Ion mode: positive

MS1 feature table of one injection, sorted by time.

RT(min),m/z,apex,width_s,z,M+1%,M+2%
10.49,114.971,8.2e0,6,-,-,-
10.49,125.975,6.1e0,5,-,-,-
10.49,140.994,1.2e1,4,-,-,-
10.50,661.377,1.3e1,3,-,-,-
10.50,159.966,9.1e0,5,-,-,-
10.50,137.972,5.1e0,3,-,-,-
10.51,128.954,3.7e1,13,-,-,-
10.51,112.961,1.7e1,8,-,-,-
10.51,100.013,7.1e0,7,-,-,-
10.53,477.292,1.9e1,5,-,-,-
10.53,114.017,5.1e0,2,-,-,-
10.54,139.994,2.5e1,3,-,-,-
10.54,660.365,1.2e1,4,-,-,-
10.54,355.279,1.0e1,4,-,-,-
10.54,199.997,5.1e0,4,-,-,-
10.54,115.968,2.1e1,4,-,-,-
10.54,366.653,1.1e1,5,-,-,-
10.54,705.318,1.0e1,2,-,-,-
10.54,415.218,4.1e0,5,-,-,-
10.54,109.520,3.0e0,3,-,-,-
10.55,335.257,3.9e1,4,-,-,-
10.55,101.071,8.1e0,4,-,-,-
10.55,114.976,7.8e0,5,-,-,-
10.56,261.227,2.3e1,4,-,-,-
10.56,113.015,1.4e1,4,-,-,-
10.56,140.959,8.1e0,9,-,-,-
10.57,137.960,2.0e0,6,-,-,-
10.58,154.991,1.6e1,9,-,-,-
10.58,111.984,1.3e1,8,-,-,-
10.58,109.017,4.1e0,3,-,-,-
10.58,389.817,3.0e0,4,-,-,-
10.59,130.969,3.3e1,7,-,-,-
10.59,279.235,5.1e0,4,-,-,-
10.59,157.092,4.1e0,5,-,-,-
10.60,732.306,9.1e0,4,-,-,-
10.60,153.989,9.1e0,4,-,-,-
10.60,126.961,6.1e0,3,-,-,-
10.60,160.976,6.1e0,3,-,-,-
10.60,102.088,5.1e0,4,-,-,-
10.60,453.269,4.1e0,4,-,-,-
10.60,282.915,4.1e0,4,-,-,-
10.61,159.970,9.6e0,10,-,-,-
10.62,102.095,8.1e0,4,-,-,-
10.62,243.227,6.3e0,2,-,-,-
10.62,101.972,3.0e0,4,-,-,-
10.63,172.003,1.1e1,4,-,-,-
10.63,100.018,7.1e0,6,-,-,-
10.64,699.362,3.6e1,10,-,-,-
10.64,112.519,1.2e1,11,-,-,-
10.64,286.121,6.1e0,4,-,-,-
10.64,127.968,4.4e0,3,-,-,-
10.64,407.200,3.0e0,4,-,-,-
10.64,413.210,2.0e0,5,-,-,-
10.65,497.310,1.1e1,3,-,-,-
10.65,728.305,5.1e0,4,-,-,-
10.66,139.991,2.7e1,9,-,-,-
10.66,700.350,1.4e1,3,-,-,-
10.66,113.019,1.2e1,6,-,-,-
10.66,142.992,7.7e0,4,-,-,-
10.66,101.080,6.3e0,4,-,-,-
10.67,731.303,2.5e1,4,-,-,-
10.67,366.148,1.2e1,9,-,-,-
10.68,367.155,1.9e1,4,-,-,-
10.68,573.257,4.1e0,6,-,-,-
10.69,258.893,1.2e1,3,-,-,-
10.69,368.651,4.1e0,4,-,-,-
10.69,139.030,3.0e0,3,-,-,-
10.70,128.954,3.6e1,8,-,-,-
10.70,412.217,5.1e0,5,-,-,-
10.70,102.086,4.1e0,4,-,-,-
10.71,735.277,3.0e0,4,-,-,-
10.71,101.509,8.1e0,4,-,-,-
10.71,101.015,5.1e0,5,-,-,-
10.72,694.416,3.8e1,6,-,-,-
10.72,367.148,2.2e1,3,-,-,-
10.73,114.966,6.1e0,4,-,-,-
10.73,633.302,3.0e0,4,-,-,-
10.74,303.886,7.1e0,5,-,-,-
10.74,109.096,3.0e0,5,-,-,-
10.74,139.469,2.0e0,4,-,-,-
10.75,241.889,1.9e1,5,-,-,-
10.75,112.978,4.1e0,4,-,-,-
10.76,110.020,3.6e1,41,-,-,-
10.76,519.329,2.1e1,5,-,-,-
10.76,366.648,4.1e0,5,-,-,-
10.76,101.967,2.0e0,3,-,-,-
10.76,700.357,1.1e1,5,-,-,-
10.76,102.128,5.1e0,4,-,-,-
10.77,165.989,8.1e0,3,-,-,-
10.79,111.986,1.5e1,4,-,-,-
10.79,595.294,1.3e1,3,-,-,-
10.79,100.963,4.1e0,5,-,-,-
10.80,169.981,8.1e0,3,-,-,-
10.81,130.970,2.9e1,12,-,-,-
10.81,476.282,2.9e1,4,-,-,-
10.81,115.967,1.9e1,4,-,-,-
10.81,114.969,1.0e1,5,-,-,-
10.82,159.973,1.2e1,5,-,-,-
10.82,100.014,8.9e0,8,-,-,-
10.82,143.962,2.1e1,14,-,-,-
